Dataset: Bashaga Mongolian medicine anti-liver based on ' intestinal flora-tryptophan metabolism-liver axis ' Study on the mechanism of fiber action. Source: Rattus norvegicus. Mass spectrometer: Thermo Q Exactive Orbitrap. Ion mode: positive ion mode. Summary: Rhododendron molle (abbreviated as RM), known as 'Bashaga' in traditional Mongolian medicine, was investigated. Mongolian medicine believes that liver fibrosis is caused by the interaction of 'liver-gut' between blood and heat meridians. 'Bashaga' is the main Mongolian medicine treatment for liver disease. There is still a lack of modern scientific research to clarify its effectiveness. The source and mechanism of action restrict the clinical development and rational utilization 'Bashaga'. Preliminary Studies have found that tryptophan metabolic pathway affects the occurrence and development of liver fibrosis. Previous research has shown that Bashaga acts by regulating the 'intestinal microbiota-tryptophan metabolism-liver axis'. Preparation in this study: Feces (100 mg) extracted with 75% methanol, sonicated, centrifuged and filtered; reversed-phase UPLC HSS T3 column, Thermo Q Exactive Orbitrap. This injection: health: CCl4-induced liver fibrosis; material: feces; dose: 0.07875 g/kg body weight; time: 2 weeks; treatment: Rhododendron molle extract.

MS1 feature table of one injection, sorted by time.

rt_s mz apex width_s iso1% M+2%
461 199.1694 3.9e5 9 - -
461 890.4951 3.6e5 17 - -
461 601.3122 3.2e5 13 - -
461 125.0963 3.1e5 9 - -
461 195.1747 2.9e5 9 - -
461 372.3707 2.7e5 76 - -
461 368.1883 2.7e5 11 - -
461 165.0912 2.5e5 24 - -
461 195.0807 2.4e5 17 - -
461 910.0515 2.0e5 9 - -
461 130.1638 1.9e5 46 - -
461 456.3610 1.8e5 11 - -
463 644.4215 2.6e6 13 34 7
463 476.2751 2.2e6 9 19 -
463 295.2269 1.8e6 13 21 -
463 167.0130 1.8e6 72 - -
463 457.3673 1.5e6 11 31 -
463 439.3572 1.2e6 11 36 -
463 125.9865 1.0e6 69 - -
463 333.2036 7.5e5 11 - -
463 497.3244 5.4e5 17 - -
463 365.3204 5.0e5 17 - -
463 746.4891 4.8e5 15 - -
463 193.1225 3.9e5 11 - -
463 504.3085 3.8e5 9 - -
463 401.2878 3.8e5 15 - -
463 421.3470 3.8e5 11 - -
463 649.3766 3.3e5 9 - -
463 683.5071 2.7e5 22 - -
463 385.3101 1.9e5 26 - -
465 383.3310 2.6e6 11 30 -
465 139.0180 1.4e6 72 - -
465 371.2582 1.1e6 6 - -
465 325.2371 4.7e5 13 - -
465 356.3523 4.6e5 6 - -
465 197.1538 4.1e5 15 - -
465 477.3196 2.9e5 35 - -
465 459.3104 2.7e5 22 - -
465 407.2944 2.7e5 11 - -
465 304.3000 2.1e5 96 - -
465 449.3262 2.0e5 54 - -
465 661.4052 2.0e5 44 - -
465 337.2353 1.9e5 39 - -
465 733.3610 1.8e5 17 - -
468 658.4006 2.4e6 13 33 -
468 291.1954 1.2e6 11 - -
468 331.1880 7.2e5 13 - -
468 728.4059 6.2e5 26 40 -
468 469.3299 4.9e5 15 38 -
468 257.2112 4.3e5 13 - -
468 663.3561 4.1e5 11 - -
468 307.2633 2.4e5 22 - -
468 363.2519 1.9e5 28 - -
470 272.2221 1.0e6 9 - -
470 468.3621 7.4e5 20 25 -
470 309.2059 6.1e5 11 - -
470 411.3623 4.8e5 37 - -
470 641.4021 3.5e5 13 - -
472 389.3051 1.0e6 11 28 -
472 385.3468 1.0e6 13 32 -
472 288.1602 7.0e5 7 - -
472 184.0031 5.5e5 56 - -
472 267.6468 4.6e5 11 - -
472 534.2954 4.2e5 7 - -
472 310.2378 3.9e5 20 - -
472 276.6525 3.7e5 9 - -
472 367.3361 3.5e5 9 - -
472 283.2455 3.0e5 9 - -
472 296.1458 2.7e5 9 - -
472 919.9022 2.4e5 13 112 -
472 302.1857 2.1e5 50 - -
472 389.2673 2.0e5 33 - -
472 414.4305 2.0e5 28 - -
474 501.3553 9.1e5 30 - -
474 525.3556 7.8e5 7 - -
474 311.2216 6.7e5 11 - -
474 349.2351 5.3e5 11 - -
474 307.2248 4.8e5 15 - -
474 295.2632 3.8e5 7 - -
474 309.2423 3.1e5 9 - -
474 267.2320 2.6e5 26 - -
474 748.4454 1.8e5 33 - -
476 443.1830 2.1e6 9 - -
476 465.1649 1.2e6 9 - -
476 423.3620 7.2e5 13 40 -
476 343.2993 4.6e5 11 - -
478 311.2580 1.7e6 11 - -
478 297.2424 1.6e6 13 19 -
478 483.3449 1.3e6 11 32 -
478 473.3250 7.1e5 13 30 -
478 261.2214 6.6e5 11 - -
478 370.2952 6.2e5 7 - -
478 407.3309 6.0e5 15 - -
478 461.3631 3.7e5 13 - -
478 317.2686 3.5e5 7 - -
478 367.2994 3.5e5 11 - -
478 231.1745 1.9e5 9 - -
478 412.3653 1.8e5 26 - -
481 459.3469 2.6e6 9 32 -
481 358.3679 2.3e6 11 22 -
